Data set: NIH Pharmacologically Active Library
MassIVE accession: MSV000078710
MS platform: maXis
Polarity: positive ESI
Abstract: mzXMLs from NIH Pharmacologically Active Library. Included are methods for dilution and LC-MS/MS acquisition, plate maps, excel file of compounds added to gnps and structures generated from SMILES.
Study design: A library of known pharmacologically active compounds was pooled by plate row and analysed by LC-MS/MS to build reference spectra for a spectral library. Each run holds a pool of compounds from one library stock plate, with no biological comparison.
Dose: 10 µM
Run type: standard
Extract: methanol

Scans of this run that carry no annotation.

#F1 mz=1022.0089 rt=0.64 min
943.996 100%; 944.973 54%; 184.852 35%; 770.951 25%; 424.982 23%; 501.005 23%; 700.590 23%; 946.030 22%;
526.655 21%; 872.984 21%; 669.745 17%; 782.611 17%; 943.203 16%; 945.022 16%; 592.211 15%; 848.629 15%;
944.249 15%; 948.553 14%; 805.623 14%; 746.888 13%; 803.681 12%; 831.623 12%; 685.646 11%; 943.876 11%;
995.950 11%; 359.877 10%; 612.753 10%; 789.995 9%; 818.082 9%; 981.450 4%

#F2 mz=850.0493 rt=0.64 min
808.003 100%; 809.047 71%; 103.991 54%; 581.292 53%; 564.741 52%; 696.010 52%; 779.763 52%; 261.077 48%;
675.996 45%; 809.001 45%; 362.934 44%; 406.827 44%; 543.948 42%; 299.938 40%; 483.291 40%; 295.350 39%;
628.016 39%; 806.013 39%; 515.190 38%; 173.994 36%; 611.699 35%; 635.725 35%; 807.398 35%; 277.948 34%;
648.743 34%; 284.315 32%; 609.147 32%; 729.315 32%; 301.218 31%; 383.854 31%; 650.864 31%; 655.941 31%;
775.789 31%; 370.967 29%; 587.108 29%; 583.972 28%

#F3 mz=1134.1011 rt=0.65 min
213.099 100%; 234.986 22%; 850.787 21%; 214.096 20%; 156.954 19%; 209.083 19%; 535.834 18%; 944.031 18%;
231.118 17%; 907.568 17%; 1025.734 15%; 813.727 14%; 868.245 14%; 1029.907 14%; 1055.737 14%; 1062.156 13%;
923.642 12%; 830.028 11%; 589.149 10%; 770.675 9%; 789.989 8%; 215.074 7%; 949.142 7%; 718.690 6%

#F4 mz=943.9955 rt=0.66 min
943.990 100%; 489.745 37%; 324.877 16%; 508.494 14%; 373.894 14%; 451.464 12%; 507.494 12%; 671.178 12%;
580.433 11%; 769.968 11%; 687.362 11%; 864.947 10%; 647.735 8%; 742.076 8%; 339.910 6%; 442.988 6%;
629.803 6%; 339.422 5%; 545.962 5%

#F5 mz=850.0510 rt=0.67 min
807.998 100%; 809.011 50%; 175.987 29%; 543.969 25%; 236.979 22%; 339.945 20%; 563.964 19%; 248.912 18%;
510.894 18%; 521.043 18%; 267.999 17%; 460.990 17%; 481.940 17%; 612.777 16%; 800.130 16%; 343.988 15%;
411.938 15%; 808.178 15%; 349.845 14%; 436.951 14%; 384.884 14%; 607.954 14%; 667.748 14%; 245.947 13%;
246.925 13%; 319.935 13%; 810.953 13%; 471.982 12%; 677.007 12%; 786.530 12%; 556.016 12%; 663.738 12%;
675.977 12%; 810.437 12%; 595.004 12%; 810.001 12%

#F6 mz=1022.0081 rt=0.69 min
943.998 100%; 528.490 34%; 526.491 32%; 100.997 30%; 829.518 27%; 995.906 26%; 883.938 24%; 622.084 21%;
944.956 21%; 944.199 20%; 537.729 19%; 1008.962 19%; 946.764 17%; 926.263 15%; 944.505 14%; 945.000 13%;
838.651 12%; 921.991 12%; 944.114 12%; 772.654 10%; 704.477 10%; 843.326 7%; 719.063 5%

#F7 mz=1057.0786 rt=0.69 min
136.076 100%; 943.984 97%; 137.085 30%; 365.114 29%; 656.706 29%; 944.218 29%; 944.940 29%; 944.992 29%;
509.073 27%; 599.016 27%; 721.740 27%; 132.998 26%; 677.980 26%; 636.744 25%; 1021.919 24%; 360.943 23%;
339.924 22%; 718.391 22%; 597.356 21%; 801.498 21%; 506.875 20%; 893.919 20%; 872.337 19%; 641.151 18%;
945.980 16%; 789.995 15%; 503.788 14%; 778.457 14%; 938.563 14%; 942.549 10%; 921.997 9%; 356.337 3%

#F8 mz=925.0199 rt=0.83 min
922.011 100%; 923.015 26%; 789.994 10%; 677.974 10%; 565.963 4%; 790.995 3%; 321.929 3%; 229.926 3%;
433.945 3%; 563.973 3%; 247.929 2%; 678.975 2%; 238.953 2%; 657.960 2%

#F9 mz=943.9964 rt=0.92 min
943.985 100%; 377.454 29%; 902.796 28%; 480.914 26%; 709.393 25%; 731.671 24%; 315.211 24%; 825.064 23%;
872.040 18%; 407.185 17%; 686.746 17%; 314.872 17%; 863.969 17%; 902.419 16%; 373.401 16%; 419.787 16%;
467.931 16%; 612.822 16%; 461.653 15%; 845.796 15%; 749.937 15%; 881.987 15%; 545.925 13%; 599.757 13%;
612.955 13%; 901.966 13%; 463.340 12%; 595.091 12%; 658.002 12%; 510.844 12%; 674.911 11%; 789.972 11%;
156.867 10%; 863.583 9%; 914.097 9%; 902.975 5%

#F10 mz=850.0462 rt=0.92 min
807.997 100%; 809.005 18%; 675.995 16%; 518.429 16%; 299.924 14%; 133.079 13%; 543.971 13%; 363.037 12%;
460.973 12%; 466.829 12%; 746.126 12%; 246.997 11%; 805.600 11%; 432.933 11%; 675.955 11%; 676.965 11%;
116.986 10%; 349.967 10%; 694.036 10%; 389.006 10%; 452.937 9%; 276.983 9%; 319.935 9%; 561.949 8%;
809.989 8%; 812.728 8%; 417.807 8%; 635.976 8%; 808.991 8%; 254.981 8%; 348.974 8%; 467.987 8%;
524.082 8%; 695.967 8%; 411.950 8%; 563.956 8%

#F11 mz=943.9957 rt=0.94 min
943.982 100%; 830.028 19%; 395.483 18%; 133.983 17%; 489.511 17%; 480.469 16%; 395.902 15%; 854.512 15%;
901.463 15%; 842.251 15%; 664.348 15%; 508.144 14%; 339.972 13%; 489.225 13%; 648.190 13%; 757.751 13%;
797.654 13%; 107.968 12%; 657.925 12%; 679.022 12%; 789.972 12%; 879.671 12%; 902.066 12%; 824.058 12%;
385.032 11%; 550.851 11%; 901.989 11%; 609.063 10%; 150.966 10%; 693.595 9%; 678.639 9%; 833.926 8%;
463.048 8%; 541.039 8%; 938.697 7%; 804.041 7%

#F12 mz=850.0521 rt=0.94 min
807.998 100%; 563.963 24%; 808.990 22%; 675.989 21%; 173.994 19%; 452.949 19%; 328.985 19%; 175.979 18%;
329.977 17%; 427.081 16%; 167.944 16%; 752.970 16%; 806.007 15%; 805.651 15%; 299.934 15%; 310.693 15%;
254.965 14%; 175.997 14%; 292.014 14%; 729.304 14%; 543.968 13%; 635.996 13%; 258.949 13%; 431.940 13%;
695.956 13%; 649.027 13%; 655.960 13%; 724.373 13%; 730.982 13%; 308.963 12%; 523.955 12%; 442.008 12%;
564.958 12%; 574.416 12%; 319.939 11%; 440.958 11%
